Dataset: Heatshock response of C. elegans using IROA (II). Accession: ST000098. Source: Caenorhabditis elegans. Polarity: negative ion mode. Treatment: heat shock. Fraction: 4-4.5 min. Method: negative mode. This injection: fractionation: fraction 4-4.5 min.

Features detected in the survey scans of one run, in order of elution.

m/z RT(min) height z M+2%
378.058 4.61 1.0e6 - -
390.098 4.61 6.8e5 - -
391.102 4.61 6.8e5 - -
152.978 4.63 9.4e5 - -
117.056 4.67 7.7e6 1 -
185.042 4.67 9.6e5 - -
91.004 4.80 1.1e7 - -
203.092 4.82 1.8e6 1 -
91.004 4.84 1.1e7 - -
183.988 4.88 1.2e6 - -
310.930 4.88 9.5e5 - -
235.925 4.88 8.4e5 - -
91.004 4.90 1.1e7 - -
146.961 4.90 9.0e5 - -
175.061 4.96 1.1e6 - -
145.050 5.02 8.8e6 1 -
213.037 5.02 8.5e5 - -
91.004 5.07 1.1e7 - -
137.024 5.11 3.1e6 - -
159.066 5.19 1.2e7 1 -
181.048 5.19 2.1e6 - -
249.035 5.19 7.5e5 - -
165.019 5.25 4.5e7 1 1
121.029 5.25 8.2e6 1 -
233.006 5.25 2.4e6 1 -
154.974 5.25 2.1e6 - -
254.988 5.25 1.4e6 - -
248.971 5.25 1.2e6 - -
91.004 5.29 1.1e7 - -
190.928 5.29 3.6e6 1 -
91.004 5.33 1.1e7 - -
127.076 5.41 2.5e6 - -
171.066 5.41 1.8e6 1 -
159.066 5.41 1.2e6 1 -
239.053 5.41 9.5e5 - -
146.961 5.43 8.8e5 - -
91.004 5.47 1.1e7 - -
242.943 5.50 3.0e6 1 -
146.938 5.50 2.4e6 - -
186.113 5.60 2.3e6 - -
275.149 5.70 7.3e5 - -
89.025 5.72 1.1e6 - -
91.004 5.74 1.1e7 - -
121.029 5.76 3.1e6 1 3
128.053 5.76 1.5e6 - -
168.989 5.78 1.2e6 - -
212.978 5.78 1.1e6 - -
91.004 5.86 1.1e7 - -
173.081 5.92 2.9e6 1 -
132.867 6.00 2.3e6 - -
134.865 6.00 2.0e6 - -
143.063 6.04 6.2e6 - -
204.027 6.04 4.4e6 - -
211.051 6.04 4.3e6 - -
180.973 6.04 2.7e6 - -
142.060 6.04 2.6e6 - -
210.047 6.04 1.7e6 - -
205.030 6.04 1.7e6 1 -
265.997 6.04 6.8e5 - -
136.040 6.06 6.3e6 - -
137.043 6.06 2.3e6 - -
91.004 6.14 1.1e7 - -
228.118 6.17 1.8e6 - -
219.088 6.17 1.6e6 - -
222.098 6.17 1.5e6 - -
231.128 6.17 1.1e6 - -
220.091 6.17 1.1e6 - -
230.125 6.17 7.7e5 - -
171.066 6.21 1.0e6 1 -
343.139 6.37 2.1e6 1 -
174.955 6.47 1.7e7 1 1
91.004 6.47 1.1e7 - -
158.978 6.47 1.0e6 1 -
146.961 6.57 9.4e5 - -
187.097 6.65 5.4e6 1 -
201.089 6.65 3.6e6 1 6
228.993 6.65 1.6e6 1 -
209.079 6.65 9.1e5 - -
182.988 6.67 7.8e6 1 -
198.080 6.67 2.2e6 - -
191.057 6.67 2.0e6 - -
194.067 6.67 1.6e6 - -
192.060 6.67 1.1e6 - -
89.025 6.67 1.0e6 - -
200.087 6.67 8.7e5 - -
197.077 6.67 8.3e5 - -
112.986 6.69 2.2e7 - -
91.004 6.71 1.2e7 - -
91.004 6.87 1.1e7 - -
214.144 6.92 1.0e6 - -
137.024 7.05 1.5e6 1 -
91.004 7.08 1.1e7 - -
138.019 7.24 6.3e6 1 -
91.004 7.28 1.1e7 - -
196.024 7.32 1.5e7 1 1
201.113 7.34 7.4e6 1 -
223.094 7.34 1.3e6 - -
91.004 7.44 1.0e7 - -
178.842 7.50 1.8e6 - -
178.840 7.56 7.8e5 - -
91.004 7.66 1.1e7 - -
178.842 7.85 1.8e6 - -
91.004 7.97 9.5e6 - -
178.842 8.01 1.8e6 - -
89.025 8.01 9.4e5 - -
213.015 8.11 3.3e7 1 1
242.175 8.15 1.3e6 1 -
178.842 8.29 1.8e6 - -
91.004 8.35 8.5e6 - -
442.971 8.41 2.6e7 1 1
91.004 8.41 1.0e7 - -
510.958 8.41 3.2e6 1 2
488.976 8.41 2.7e6 1 1
126.905 8.41 1.4e6 - -
91.004 8.57 9.2e6 - -
178.842 8.88 2.1e6 - -
112.986 8.94 2.1e7 - -
91.004 8.94 9.0e6 - -
91.004 9.12 8.9e6 - -
193.086 9.16 1.8e6 1 -
412.965 9.24 8.8e5 1 -
91.004 9.28 8.4e6 - -
91.004 9.38 8.9e6 - -
91.004 9.54 8.4e6 - -
91.004 9.74 8.9e6 - -
113.002 9.74 8.2e5 - -
293.175 9.76 1.2e6 1 -
366.939 9.78 3.6e6 1 30
200.954 9.78 1.1e6 - -
392.938 9.78 8.3e5 1 33
178.842 9.88 1.8e6 - -
191.107 9.92 8.3e5 - -
113.002 9.96 8.1e5 - -
178.842 9.98 2.0e6 - -
91.004 10.08 7.4e6 - -
113.002 10.18 8.1e5 - -
162.982 10.22 2.1e6 1 -
118.992 10.22 1.3e6 - -
113.002 10.28 8.2e5 - -
239.128 10.30 9.0e5 1 -
178.842 10.36 1.9e6 - -
113.002 10.40 8.6e5 - -
265.147 10.42 6.8e6 1 5
293.175 10.46 2.0e6 1 -
194.082 10.50 1.4e6 1 -
113.002 10.58 9.0e5 - -
91.004 10.60 8.1e6 - -
113.002 10.68 9.3e5 - -
178.842 10.72 1.9e6 - -
178.842 10.82 1.7e6 - -
477.280 10.82 8.2e5 1 16
476.277 10.82 7.9e5 - -
200.954 10.96 8.5e5 - -
482.927 10.98 1.4e6 1 31
253.082 10.98 1.0e6 1 4
309.173 11.04 3.5e6 1 18
113.002 11.21 1.0e6 - -
178.842 11.25 1.4e6 - -
353.199 11.35 2.2e6 1 4
532.924 11.42 3.8e6 1 32
558.923 11.42 1.4e6 1 35
366.939 11.42 7.1e5 1 31
91.004 11.51 6.8e6 - -
397.225 11.55 1.6e6 1 -
499.363 11.56 3.3e6 - -
500.366 11.56 3.1e6 - -
498.359 11.56 2.6e6 - -
501.369 11.56 2.0e6 1 1
113.003 11.56 1.2e6 - -
496.353 11.56 1.0e6 - -
478.292 11.58 6.9e6 - -
479.296 11.58 6.6e6 - -
480.299 11.58 3.6e6 1 14
293.178 11.58 2.1e6 1 5
497.356 11.58 1.8e6 - -
113.002 11.81 1.2e6 - -
91.004 11.93 6.9e6 - -
788.973 11.95 3.3e6 1 2
113.002 11.95 1.3e6 - -
113.002 12.05 1.3e6 - -
91.004 12.13 6.5e6 - -
118.924 12.17 8.4e5 - -
648.912 12.41 9.3e5 1 34
91.004 12.46 6.3e6 - -
91.004 12.54 5.6e6 - -
112.986 12.80 1.7e7 - -
698.909 12.84 2.6e6 1 31
724.908 12.84 7.1e5 1 34
113.002 12.86 1.4e6 - -
91.004 13.04 6.6e6 - -
91.004 13.40 6.5e6 - -
